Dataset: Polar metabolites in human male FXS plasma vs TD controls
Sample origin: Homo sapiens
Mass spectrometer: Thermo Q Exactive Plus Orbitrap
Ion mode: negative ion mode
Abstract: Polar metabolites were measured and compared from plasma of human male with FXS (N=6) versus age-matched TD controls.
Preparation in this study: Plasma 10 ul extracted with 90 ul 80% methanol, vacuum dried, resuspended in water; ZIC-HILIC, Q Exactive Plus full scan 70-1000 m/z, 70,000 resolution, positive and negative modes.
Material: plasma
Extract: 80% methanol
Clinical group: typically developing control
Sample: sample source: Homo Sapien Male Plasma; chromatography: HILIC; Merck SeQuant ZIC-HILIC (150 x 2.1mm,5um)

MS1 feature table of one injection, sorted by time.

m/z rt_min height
188.093 9.95 8.3e4
153.066 9.95 7.0e4
269.116 9.95 7.0e4
482.103 9.96 7.7e4
133.051 10.00 4.3e5
189.051 10.00 1.5e5
164.011 10.00 7.4e4
370.869 10.02 3.5e5
174.961 10.02 2.9e5
312.899 10.02 1.6e5
140.034 10.02 8.1e4
427.966 10.02 7.8e4
135.019 10.02 7.7e4
335.158 10.03 1.6e5
293.136 10.03 1.1e5
233.924 10.05 5.8e5
293.891 10.05 3.7e5
307.151 10.05 3.5e5
311.902 10.05 2.4e5
96.968 10.07 5.4e5
94.976 10.07 1.7e5
94.991 10.07 1.7e5
187.108 10.07 1.2e5
89.036 10.07 9.3e4
286.912 10.10 5.1e5
120.065 10.10 3.8e5
172.964 10.10 1.3e5
138.055 10.10 8.6e4
76.003 10.10 7.8e4
117.055 10.10 7.4e4
137.046 10.10 7.2e4
94.950 10.10 7.0e4
213.984 10.12 4.5e5
78.958 10.12 4.0e5
132.029 10.12 1.3e5
133.051 10.14 4.5e5
166.050 10.14 7.6e4
94.992 10.17 1.8e5
172.950 10.17 1.3e5
665.216 10.17 1.2e5
136.039 10.19 7.4e4
170.081 10.19 7.2e4
430.836 10.19 7.0e4
74.992 10.22 2.1e5
216.018 10.22 1.2e5
425.081 10.22 7.1e5
188.057 10.24 1.6e5
132.019 10.24 1.2e5
303.084 10.24 1.1e5
172.051 10.24 1.0e5
172.969 10.24 9.6e4
182.046 10.24 8.8e4
132.038 10.24 7.5e4
185.046 10.24 7.2e4
246.992 10.26 6.3e5
133.051 10.26 5.3e5
138.066 10.26 2.1e5
150.030 10.26 2.0e5
166.061 10.26 1.7e5
138.030 10.26 1.6e5
94.003 10.26 1.6e5
176.046 10.26 1.3e5
172.950 10.26 1.2e5
172.964 10.26 1.1e5
426.085 10.26 1.1e5
217.073 10.26 9.9e4
213.078 10.26 9.4e4
151.061 10.26 9.4e4
147.055 10.26 8.5e4
148.014 10.26 8.3e4
104.024 10.26 8.0e4
155.045 10.26 7.5e4
367.028 10.26 7.0e4
120.019 10.29 2.0e5
225.089 10.29 1.9e5
200.094 10.29 1.8e5
176.057 10.29 1.4e5
111.055 10.29 1.3e5
140.045 10.29 1.2e5
76.003 10.29 1.2e5
255.100 10.29 1.1e5
148.062 10.29 1.0e5
229.084 10.29 1.0e5
98.035 10.29 9.1e4
220.083 10.29 7.7e4
275.089 10.29 7.5e4
205.035 10.29 7.3e4
115.014 10.29 7.2e4
368.059 10.29 4.7e5
78.973 10.31 7.6e4
209.030 10.34 2.8e5
74.992 10.34 1.9e5
440.133 10.34 1.5e5
220.976 10.34 1.2e5
149.008 10.34 1.1e5
230.997 10.34 1.1e5
112.936 10.34 9.3e4
136.006 10.36 3.0e5
172.949 10.36 1.3e5
200.968 10.36 1.0e5
120.995 10.36 8.6e4
180.033 10.36 7.9e4
118.997 10.36 7.4e4
130.040 10.39 8.6e5
150.066 10.39 6.6e5
175.062 10.39 6.5e5
147.067 10.39 6.0e5
186.078 10.39 5.8e5
149.046 10.39 4.9e5
162.066 10.39 4.9e5
160.051 10.39 4.4e5
189.077 10.39 4.2e5
202.073 10.39 4.1e5
172.062 10.39 4.0e5
173.046 10.39 3.9e5
177.077 10.39 3.9e5
119.024 10.39 3.9e5
187.062 10.39 3.9e5
146.035 10.39 3.4e5
173.082 10.39 3.4e5
214.073 10.39 2.9e5
108.038 10.39 2.7e5
164.046 10.39 2.5e5
210.078 10.39 2.3e5
116.927 10.39 2.0e5
94.991 10.39 1.9e5
205.072 10.39 1.8e5
156.056 10.39 1.7e5
211.073 10.39 1.6e5
96.055 10.39 1.5e5
135.067 10.39 1.5e5
142.040 10.39 1.4e5
185.046 10.39 1.2e5
232.084 10.39 1.1e5
218.068 10.39 9.8e4
174.041 10.39 8.9e4
252.100 10.39 8.0e4
215.093 10.39 7.7e4
126.019 10.39 7.7e4
246.099 10.39 7.5e4
195.050 10.41 8.3e4
313.931 10.41 7.3e4
238.128 10.41 9.3e4
529.121 10.41 8.4e4
264.057 10.43 2.7e5
234.921 10.46 4.0e5
171.067 10.48 8.1e5
105.045 10.48 7.1e5
159.067 10.48 7.0e5
133.051 10.48 6.9e5
144.056 10.48 3.6e5
133.040 10.48 3.2e5
146.071 10.48 3.0e5
201.078 10.48 2.5e5
190.073 10.48 2.4e5
213.089 10.48 2.4e5
184.062 10.48 2.4e5
89.013 10.48 1.9e5
146.045 10.48 1.8e5
161.082 10.48 1.8e5
185.082 10.48 1.8e5
203.093 10.48 1.7e5
178.061 10.48 1.7e5
230.104 10.48 1.6e5
158.035 10.48 1.5e5
155.035 10.48 1.5e5
169.051 10.48 1.4e5
162.077 10.48 1.4e5
170.046 10.48 1.3e5
203.057 10.48 1.3e5
204.088 10.48 1.3e5
240.089 10.48 1.2e5
217.072 10.48 1.2e5
146.054 10.48 1.2e5
177.041 10.48 1.2e5
134.972 10.48 1.2e5
162.030 10.48 1.2e5
135.019 10.48 1.2e5
176.082 10.48 1.0e5
213.078 10.48 9.5e4
117.045 10.48 9.2e4
188.093 10.48 9.2e4
224.094 10.48 9.2e4
244.084 10.48 8.9e4
253.084 10.48 8.5e4
328.925 10.48 8.4e4
267.100 10.48 8.3e4
175.953 10.48 8.1e4
212.057 10.48 7.8e4
257.116 10.48 7.8e4
227.068 10.48 7.8e4
136.039 10.48 7.6e4
251.105 10.48 7.2e4
164.071 10.48 7.0e4
139.039 10.48 6.9e4
94.983 10.51 1.8e5
168.980 10.51 1.7e5
154.014 10.51 7.2e4
94.992 10.53 2.1e5
195.051 10.53 7.3e4
